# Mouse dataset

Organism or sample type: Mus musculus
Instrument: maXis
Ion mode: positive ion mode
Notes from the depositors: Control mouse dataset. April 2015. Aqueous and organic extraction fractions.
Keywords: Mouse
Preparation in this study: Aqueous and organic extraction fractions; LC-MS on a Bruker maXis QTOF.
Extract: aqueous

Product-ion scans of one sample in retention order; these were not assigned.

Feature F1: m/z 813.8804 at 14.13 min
++++ (>50%): 813.8760 | ++ (5-20%): 107.9701	136.0771	184.0758	287.8523	305.1558	309.1398	346.2101	353.8018	442.7997	455.0916	562.3645	672.7672	700.6993	714.7028	748.5390	757.1285	760.5166	773.7288	794.5214	795.2845	810.5104

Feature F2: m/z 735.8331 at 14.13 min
++++ (>50%): 735.8285 | +++ (20-50%): 184.0739 | ++ (5-20%): 104.1010	175.1360	185.1115	195.1407	226.9491	357.7208	365.1898	400.8131	462.2821	464.2911	514.9887	526.3507	537.3798	548.3416	622.3798	682.4653	723.5034	732.9921	733.4393	733.7640

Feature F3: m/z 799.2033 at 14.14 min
++++ (>50%): 799.1954 | ++ (5-20%): 157.1298	184.0731	186.2043	320.8664	380.2429	408.4165	418.2851	450.9784	461.2984	546.6558	553.4377	623.4279	663.0257	689.2200	723.7121	740.7458	750.5059	784.4769	795.0376	795.7505	796.5142

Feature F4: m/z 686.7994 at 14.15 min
++++ (>50%): 686.7964 | ++ (5-20%): 107.9680	186.1255	188.0256	226.9499	230.0251	243.9485	331.2192	408.2435	418.2403	454.9683	467.3048	476.3065	478.9858	525.8348	550.3752	569.3695	612.4301	652.6736	668.1157	674.3475	685.1141

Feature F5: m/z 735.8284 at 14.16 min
++++ (>50%): 735.8281 | +++ (20-50%): 184.0699 | ++ (5-20%): 157.1096	175.1413	225.1313	225.1642	349.2123	357.7320	461.2983	465.3080	481.8037	482.8177	538.9772	598.3619	686.7925	688.4833	701.4843	707.4639	731.3359	732.7537	733.2788	733.5002

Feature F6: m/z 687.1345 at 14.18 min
++++ (>50%): 687.1299 | ++ (5-20%): 108.0880	133.0872	187.1343	247.0387	424.2571	448.8170	460.9651	583.3992	651.7538	685.4424 | + (<5%): 190.8978	197.1140	339.2137	352.2238	438.2968	446.9470	447.3089	496.3364	526.3735	678.8618	684.5100

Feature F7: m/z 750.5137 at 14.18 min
++++ (>50%): 750.5079 | +++ (20-50%): 748.2487 | ++ (5-20%): 79.0589	159.1242	226.9536	342.2113	350.9849	361.2690	379.7463	392.2917	402.2421	710.9669	711.2151	736.7303	736.9968	737.2372	737.5156	747.4775	747.5232	747.7372	747.9717	748.0338

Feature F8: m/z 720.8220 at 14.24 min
++++ (>50%): 720.8205 | ++ (5-20%): 123.1127	175.0730	184.0735	214.0640	216.9242	273.1807	327.2186	360.0890	460.2950	497.3306	525.3792	573.3773	576.3979	582.3763	631.6296	679.5212	692.4587	701.8226	703.9595	704.7307	719.2546

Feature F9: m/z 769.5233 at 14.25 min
++++ (>50%): 769.5198 | ++ (5-20%): 121.1069	184.0727	186.1230	305.8631	337.2047	393.2289	417.9153	482.8183	542.2587	556.3403	598.3870	606.4026	687.4611	702.9566	717.4143	726.2368	736.7167	751.2504	751.7612	765.4980	766.1810

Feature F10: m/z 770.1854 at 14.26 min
++++ (>50%): 770.1838 | ++ (5-20%): 175.1385	194.1246	215.1368	243.9518	364.2170	411.9314	424.7740	431.2629	446.7957	453.2891	497.3037	525.3697	533.3505	591.4161	591.9147	674.4100	725.7293	726.3383	726.7460	751.7390	767.8285

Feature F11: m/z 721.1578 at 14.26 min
++++ (>50%): 721.1591 | ++ (5-20%): 158.9586	276.8307	279.2666	331.0999	375.2132	387.8953	409.2617	425.9355	455.2786	489.3250	495.6541	496.3455	497.3525	529.0025	543.3387	547.3635	552.0016	554.8528	568.9108	677.9421	678.1726

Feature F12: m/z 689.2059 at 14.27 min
++++ (>50%): 686.7976	687.1339 | +++ (20-50%): 687.4639 | ++ (5-20%): 686.8920	687.5960 | + (<5%): 129.9876	164.9279	200.1012	263.2367	451.0547	475.9767	520.9860	524.8407	618.8748	621.3775	621.4241	664.4565	679.5104	686.1309	686.4478	687.0389	689.1973
